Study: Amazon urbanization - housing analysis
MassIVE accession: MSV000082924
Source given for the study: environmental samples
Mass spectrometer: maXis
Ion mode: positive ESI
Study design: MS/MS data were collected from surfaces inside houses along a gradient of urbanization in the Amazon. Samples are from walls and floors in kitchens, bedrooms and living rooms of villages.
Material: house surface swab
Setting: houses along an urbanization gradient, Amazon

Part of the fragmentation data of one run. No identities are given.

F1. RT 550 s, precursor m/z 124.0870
# m/z  int
83.0619  1
107.0504  1
124.0870  100

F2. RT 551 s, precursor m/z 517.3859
# m/z  int
85.1017  14
89.0586  10
105.0665  10
127.0814  18
172.0957  12
173.0987  10
195.1386  14
200.1019  12
210.1176  12
228.1748  10
233.1142  81
234.0956  10
234.1172  28
235.1294  32
235.1614  10
240.1847  11
259.1385  19
271.1377  11
283.1508  18
284.2558  11
338.0373  9
339.8307  12
379.1102  11
389.2372  10
405.3401  10
415.3149  11
427.3445  10
466.8358  10
467.8672  12
470.3387  16
479.3972  10
501.3281  11
503.2931  10
514.3920  10
515.4031  13
517.3864  100

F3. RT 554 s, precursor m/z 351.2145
# m/z  int
113.1324  9
133.0875  9
141.1695  11
151.0932  10
153.1284  8
167.0734  10
184.0831  8
185.1879  7
188.0667  8
195.1220  9
205.1589  6
207.0970  7
221.0867  7
226.0507  8
227.2029  5
245.2237  9
273.2335  6
281.1372  7
291.2533  6
305.2117  11
306.2058  7
307.2434  6
314.1677  10
330.0620  11
331.2621  11
332.8271  5
333.2039  9
333.2968  11
334.2107  8
335.2772  22
336.2771  9
337.2958  6
349.1584  7
349.1995  26
349.2589  9
351.2151  100

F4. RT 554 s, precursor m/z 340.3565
# m/z  int
88.1025  1
124.0872  7
124.8879  1
177.1634  8
224.8955  4
230.1159  7
243.0555  9
253.0273  5
268.2646  6
271.1508  5
283.1207  5
283.1541  3
285.1716  7
294.2705  5
299.1640  5
312.2080  3
321.2546  4
322.2103  4
323.1817  6
324.1509  4
336.8286  2
338.3425  5
340.3574  100

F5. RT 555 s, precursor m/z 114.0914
# m/z  int
113.0689  5
113.1112  12
114.0905  100
114.1551  4

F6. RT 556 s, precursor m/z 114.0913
# m/z  int
97.0519  6
114.0911  100

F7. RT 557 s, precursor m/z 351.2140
# m/z  int
98.9847  5
99.1172  6
151.0982  7
154.0202  6
177.1157  5
195.1219  6
196.0617  4
201.0987  4
217.0847  6
230.1339  6
241.1870  5
249.1180  5
249.1525  5
252.2025  7
263.1639  7
282.1367  5
285.1916  6
291.1413  4
293.1699  4
308.0244  4
330.0691  5
330.1702  5
333.1680  6
333.2043  9
333.2977  6
333.3422  6
334.2175  11
334.2430  5
335.2799  21
336.2917  9
349.2016  18
351.2148  100

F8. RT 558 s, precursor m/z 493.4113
# m/z  int
97.0773  70
98.9838  63
120.0915  53
123.0396  41
123.1146  67
125.1301  41
148.0880  66
163.1471  67
191.1022  42
210.8760  49
211.1099  59
224.0970  49
239.1227  61
249.1429  93
264.8143  43
265.1436  100
268.1114  88
283.1807  65
290.1718  59
306.1743  44
309.1557  44
315.1513  42
323.2279  56
326.0433  52
360.0896  43
367.9410  44
395.1820  67
409.2598  57
419.3394  63
457.3410  52
459.7878  45
478.4746  52
490.3715  47
491.2839  79
491.3908  63
491.4418  43

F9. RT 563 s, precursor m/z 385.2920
# m/z  int
82.9478  6
105.0645  8
114.8517  1
162.1357  3
168.0952  6
172.0933  7
175.0582  4
183.1107  5
205.1306  7
226.0989  8
226.1674  7
245.1242  6
262.1396  7
266.1298  10
283.0205  6
298.2021  3
312.0783  4
317.1950  8
325.1720  7
326.9921  5
338.1070  5
342.3350  7
348.2047  6
383.2797  21
383.3181  14
383.3821  11
385.2940  100

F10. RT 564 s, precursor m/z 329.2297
# m/z  int
93.0709  14
127.1129  10
137.0918  7
139.1103  12
161.1096  3
175.0818  10
175.1476  14
197.0876  12
207.0999  10
207.1257  10
235.1342  10
245.8874  14
247.0297  8
272.1274  9
275.1891  10
277.1814  12
283.0841  12
284.8093  8
287.1660  12
289.1436  8
293.2042  10
295.1948  11
309.2086  8
311.2289  12
313.2207  2
314.1467  10
322.6603  11
327.2097  12
327.2459  20
327.3301  4
329.2302  100

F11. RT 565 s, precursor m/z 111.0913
# m/z  int
97.0050  15
100.0117  13
106.0142  14
107.0155  15
111.0918  100

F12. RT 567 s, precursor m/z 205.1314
# m/z  int
87.0402  14
97.0989  14
101.0612  22
110.0746  17
119.0655  15
122.0692  12
130.0864  31
135.9721  11
136.9893  11
139.9839  10
144.1017  14
150.0956  5
163.0992  11
178.1146  8
180.9755  15
187.0947  17
187.1192  13
188.0698  14
189.1014  13
205.1315  100

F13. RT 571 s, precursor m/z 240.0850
# m/z  int
87.0443  27
100.0775  20
139.0539  25
142.1585  50
153.0964  23
158.0756  12
172.0999  100
173.1012  22
180.1687  21
205.1218  19
214.1131  17
222.9261  3
225.0952  20
240.0869  98

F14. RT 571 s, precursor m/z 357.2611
# m/z  int
101.0744  1
113.0605  1
172.9758  1
206.1139  1
211.1245  1
214.0841  1
219.0664  1
243.1795  1
280.1281  1
295.1954  1
299.1468  1
299.2121  1
303.1949  1
311.1656  1
313.0903  1
315.1480  1
321.2012  1
338.3402  2
339.2336  1
341.1880  1
353.8698  1
353.9521  1
354.6743  1
355.1512  1
355.2826  21
355.3672  1
357.2616  100

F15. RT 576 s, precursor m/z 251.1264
# m/z  int
80.9466  18
99.0460  21
114.0647  20
150.0809  25
153.0842  19
156.9703  16
159.0745  15
172.0905  20
178.0509  21
197.0902  13
234.1839  22
251.1259  100

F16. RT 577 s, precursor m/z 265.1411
# m/z  int
98.9175  14
98.9887  21
121.0434  10
137.1314  17
143.0204  10
181.1228  9
188.8829  12
192.1179  11
193.0974  15
195.0443  12
198.0824  16
199.0910  11
205.0679  13
207.1028  16
207.1371  16
208.1082  25
223.1222  11
237.1015  15
247.1328  11
249.1472  12
263.1512  18
265.1431  100

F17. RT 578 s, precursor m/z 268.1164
# m/z  int
86.0932  5
87.0429  7
101.0590  15
105.0726  4
131.0838  5
137.1011  5
158.1957  5
172.0969  31
173.0988  10
175.9562  3
181.1281  4
186.1134  58
187.1159  4
188.1186  4
191.1024  3
191.1244  4
194.0789  9
206.0855  4
208.0949  10
208.1483  4
209.1160  5
223.0925  3
223.1222  4
227.1251  3
228.1119  5
231.0579  4
236.1229  4
238.1587  4
240.8323  3
249.1472  8
249.1777  4
251.1241  4
251.1524  4
251.2044  4
266.1913  4
268.1168  100

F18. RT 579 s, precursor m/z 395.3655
# m/z  int
97.1009  23
111.1137  13
124.0828  13
127.1487  12
131.0838  13
133.1002  12
134.0871  15
137.1313  12
145.0989  12
146.1062  11
148.1172  25
157.1024  15
159.1185  21
165.1109  15
171.1244  14
175.1502  12
186.1171  12
195.1213  15
196.1231  11
201.1580  12
227.1940  13
233.2388  13
255.2129  12
257.2220  15
279.1674  12
283.0071  11
287.2772  15
315.3105  12
324.1940  12
349.1797  11
367.1753  13
377.3242  21
379.3052  23
393.2188  17
393.3587  17
395.3670  100

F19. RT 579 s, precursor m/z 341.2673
# m/z  int
105.0665  9
156.1346  10
169.0115  6
184.8959  4
198.0992  6
205.0053  7
206.0826  4
218.1524  2
219.1313  6
224.1597  5
228.8902  4
237.1627  6
240.0831  6
242.9038  5
253.0716  8
258.0580  6
259.1898  6
272.2487  5
273.1482  8
274.9550  9
275.0143  8
307.2261  4
325.1218  2
339.2097  10
339.2457  6
339.2960  6
339.3363  5
341.2644  100

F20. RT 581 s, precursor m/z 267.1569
# m/z  int
87.0430  2
99.1193  3
101.0617  8
102.0602  1
119.0850  2
131.0837  3
136.1228  2
172.0970  11
173.1013  3
184.7986  1
186.1129  14
186.1360  1
186.8745  1
187.1111  5
194.0775  3
197.1154  1
201.1297  2
208.0880  1
209.1131  2
210.1176  2
225.1102  2
225.1519  2
226.1344  2
227.1400  3
233.1476  2
239.1168  2
249.1086  3
249.1463  2
249.1965  2
250.1483  4
251.1304  2
252.1836  2
265.1025  2
265.2968  1
267.1573  100

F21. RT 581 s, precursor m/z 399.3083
# m/z  int
142.1301  3
153.0694  3
163.0000  3
163.1548  3
167.0477  3
167.0760  3
172.0978  6
187.0077  3
191.0007  3
192.1536  5
199.0712  3
206.8939  4
215.1763  4
225.0833  3
233.0869  4
254.1021  6
255.1028  5
263.0833  4
284.8125  4
299.1649  3
306.0771  4
329.2282  3
333.1754  3
343.2292  2
346.0821  3
355.2137  3
356.1810  3
358.1385  3
359.2529  2
383.3257  3
397.1568  2
397.2202  5
397.2886  7
397.3293  9
397.4659  2
399.3078  100

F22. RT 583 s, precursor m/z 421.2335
# m/z  int
87.0439  18
101.0685  13
146.9846  18
170.1973  13
172.0950  28
177.0497  16
179.1323  27
195.1277  13
198.0153  13
217.0791  12
218.0467  19
218.0908  19
226.9496  16
229.0226  19
239.1200  13
240.0863  13
251.1273  17
251.1525  14
254.0989  18
269.1740  20
295.1170  18
321.1451  35
329.2175  17
332.9651  16
335.1853  15
341.2030  14
351.0410  14
351.2101  16
353.2346  12
361.3286  15
373.3265  13
382.2213  15
401.2085  12
419.2090  13
419.2568  22
421.2343  100

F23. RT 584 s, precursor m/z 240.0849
# m/z  int
87.0420  18
97.0832  22
106.0285  21
142.1562  20
158.0839  47
168.0719  13
172.0123  10
172.0971  100
173.1002  22
173.1222  21
181.0852  18
181.1173  18
183.0918  14
186.2147  19
193.1249  12
194.0737  5
213.1194  27
222.1521  13
223.1161  23
234.0166  20
240.0854  70

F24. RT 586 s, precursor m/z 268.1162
# m/z  int
85.0981  5
87.0412  9
101.0602  9
129.9844  4
130.0818  7
167.1017  4
172.0966  19
173.0987  6
173.9445  2
175.0764  5
185.1176  4
186.1116  49
187.1187  5
194.0903  5
200.1273  6
205.1191  4
207.1484  6
208.0938  12
209.1148  7
212.0846  4
225.0893  7
234.0896  3
249.1499  7
268.1158  100

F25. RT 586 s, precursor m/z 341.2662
# m/z  int
110.0704  11
110.9335  4
111.0780  15
113.0668  11
138.1342  14
153.0694  14
169.0786  13
203.0855  9
204.0726  12
205.0883  10
215.1588  7
228.1118  10
240.0769  7
240.2309  9
262.9802  13
279.1706  12
283.1472  10
287.1692  11
289.1772  10
293.1734  7
295.0144  8
301.0685  12
301.1441  9
301.2169  9
322.1603  16
324.3442  17
325.1521  7
327.1861  15
337.9277  3
339.0982  12
339.1814  13
339.2352  9
341.2668  100

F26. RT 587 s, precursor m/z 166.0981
# m/z  int
86.0563  19
87.0421  19
96.0654  27
97.0735  26
108.0669  28
109.0757  20
123.0890  20
124.0363  15
124.0867  74
125.0677  19
125.0811  21
125.1080  21
126.0638  23
126.0794  18
148.0862  31
148.1656  7
149.0865  25
149.9933  2
150.1102  22
166.0989  100

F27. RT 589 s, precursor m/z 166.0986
# m/z  int
80.9466  9
82.0270  11
86.0581  10
87.0402  16
107.0631  11
109.0736  8
120.0764  10
123.0684  12
123.0839  14
124.0253  13
124.0863  54
125.0680  14
125.0865  17
125.1080  10
148.0446  14
148.0857  23
149.0872  13
150.1029  11
151.0544  11
166.0995  100

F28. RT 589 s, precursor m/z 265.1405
# m/z  int
79.9498  10
90.9408  9
139.1126  10
155.0460  12
165.0445  15
165.1160  20
167.1175  19
169.0916  14
175.1107  17
180.1128  23
180.1315  16
182.1033  13
191.1107  19
193.1637  17
196.0785  13
206.1026  14
206.9883  14
209.1140  19
219.1489  15
221.1577  10
226.1435  9
247.2515  13
249.1489  27
265.1411  100

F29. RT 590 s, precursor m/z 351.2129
# m/z  int
80.9483  7
88.0539  11
99.0421  8
133.0829  8
148.9409  6
161.0136  7
172.0931  7
195.1192  16
203.1421  7
216.9215  8
223.1072  9
225.1071  5
226.9490  8
233.0806  9
237.1778  12
239.0522  6
249.0992  7
268.2125  15
282.1381  7
283.1173  6
283.1541  8
285.0669  8
289.1840  6
293.1359  6
309.1874  9
333.1972  15
333.2862  13
333.6654  7
334.2067  6
334.2975  8
335.1814  10
335.2251  6
335.2808  39
336.2954  8
349.1979  28
351.2154  100

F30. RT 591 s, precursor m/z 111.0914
# m/z  int
95.0239  7
100.0100  7
100.8807  1
100.9486  8
111.0916  100

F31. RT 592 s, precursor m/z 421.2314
# m/z  int
87.0421  20
119.0873  17
124.0851  20
127.1465  17
135.1204  14
146.9895  20
149.0939  26
158.9618  20
171.1387  26
172.1376  14
198.9872  14
215.0598  16
216.1515  14
216.9240  15
218.9224  14
226.9454  14
234.1201  14
243.0866  17
252.1364  13
261.1780  16
267.1166  23
283.0573  15
309.1736  22
321.1426  47
335.1962  14
353.0029  23
353.0555  21
354.0645  15
360.1920  16
361.2454  18
380.1303  22
387.3297  16
419.2008  20
419.2448  14
419.2721  34
421.2329  100

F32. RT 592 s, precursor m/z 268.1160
# m/z  int
87.0421  15
89.0756  3
101.0639  7
102.0643  9
105.0747  4
113.0944  7
125.0636  12
125.1059  7
135.1181  8
159.0947  11
161.0995  8
167.1173  8
169.0788  8
172.0967  39
172.1220  8
173.0996  12
183.8244  5
186.1127  91
187.1179  20
190.1117  8
199.0265  6
200.1218  8
208.0961  14
209.0989  7
218.0850  5
226.1219  6
228.1241  8
229.0919  6
231.1729  6
233.0689  7
248.1935  6
249.1478  29
250.1422  5
252.1176  4
255.1824  7
268.1167  100

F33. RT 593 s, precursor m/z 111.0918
# m/z  int
94.0690  9
111.0914  100

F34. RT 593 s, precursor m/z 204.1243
# m/z  int
87.0443  52
101.0581  79
102.0623  30
106.0634  28
119.9719  30
122.0956  29
124.1006  37
126.0907  24
130.0853  39
136.0881  28
144.0756  28
144.0998  63
158.9869  25
161.0844  37
161.1122  19
162.0421  29
162.1028  25
163.0995  33
164.1085  35
175.1319  57
176.1177  30
176.1378  26
178.1148  21
186.1113  36
187.1030  24
188.0778  38
188.0968  23
189.1053  61
204.1245  100

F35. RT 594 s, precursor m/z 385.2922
# m/z  int
80.9430  6
95.0839  6
99.0797  7
122.0714  5
158.9643  7
165.1237  5
171.0984  5
189.0551  4
229.0738  5
241.2243  7
250.1516  5
259.1194  6
260.0595  4
269.0925  5
275.1660  5
305.1876  5
313.1785  7
315.1835  4
317.1418  6
319.0139  7
319.1772  5
328.1363  8
331.2225  6
338.3447  6
354.1580  6
356.2225  7
382.8861  4
383.1858  7
383.2169  10
383.2441  6
383.2753  4
383.3047  5
383.3310  4
383.3609  5
383.4485  5
385.2915  100

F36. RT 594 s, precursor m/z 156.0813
# m/z  int
98.0632  6
99.0580  6
111.0906  3
137.1104  7
156.0798  100

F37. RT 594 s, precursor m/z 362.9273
# m/z  int
89.0568  23
90.9761  50
91.9789  13
97.0774  13
151.1252  15
158.9659  62
159.9735  26
161.0213  19
173.0805  13
194.1957  13
200.2315  16
214.0668  14
224.9731  21
226.9522  100
227.0113  5
227.1162  15
227.9611  22
228.1660  20
232.1017  20
238.1164  17
247.1359  14
249.1433  15
249.1778  13
263.0932  17
266.9737  14
297.1251  10
307.1564  14
316.1796  12
321.1479  10
337.2266  15
345.7199  13
360.2675  17
361.1493  17
361.1700  32
361.2235  21
361.2384  24

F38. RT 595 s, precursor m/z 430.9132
# m/z  int
90.9761  26
109.1053  16
131.1020  9
144.1113  10
158.9657  32
172.1037  16
185.0744  7
198.1776  13
199.1246  7
202.1150  8
205.1049  5
224.1449  13
226.9532  100
230.2065  6
282.1850  12
293.2212  9
294.9360  22
302.1321  11
312.1766  16
326.2520  11
335.1998  11
355.2289  13
362.9296  20
363.1750  12
365.0642  6
368.1627  11
374.2297  7
375.2495  9
383.2791  10
395.2734  9
415.2464  8
428.3029  8
429.2692  18
429.3169  73
429.3733  8
429.4021  19

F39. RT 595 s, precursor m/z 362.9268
# m/z  int
90.9758  66
91.0944  11
97.0735  17
99.0480  16
101.0564  22
124.0916  21
158.9644  91
158.9918  14
216.1222  14
221.1162  19
225.1132  16
225.8296  11
226.9518  100
227.9580  46
228.9473  18
228.9714  18
244.1943  17
252.9672  14
264.1292  14
267.1522  18
268.1670  17
277.1448  17
278.0391  14
293.1836  17
295.1886  21
297.0839  14
304.1429  13
305.1319  12
305.1735  11
306.1746  11
319.2126  15
321.2119  19
322.0890  18
323.1996  14
347.3164  16
361.2278  31

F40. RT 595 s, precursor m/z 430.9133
# m/z  int
90.9758  31
123.1125  9
139.1290  8
146.0989  12
158.9648  44
159.1122  9
159.9609  12
188.1049  13
203.1790  11
207.0998  9
207.1370  10
223.1369  11
226.9524  80
228.0638  11
230.0828  11
243.0710  10
248.1400  10
252.8692  17
265.1447  9
268.1084  8
271.1541  10
294.9427  10
297.9446  14
302.1803  9
306.1363  12
311.3165  9
312.2186  8
320.8664  8
362.9314  11
395.2693  12
428.3438  10
428.7389  13
429.1511  11
429.2265  20
429.2816  14
429.3213  100
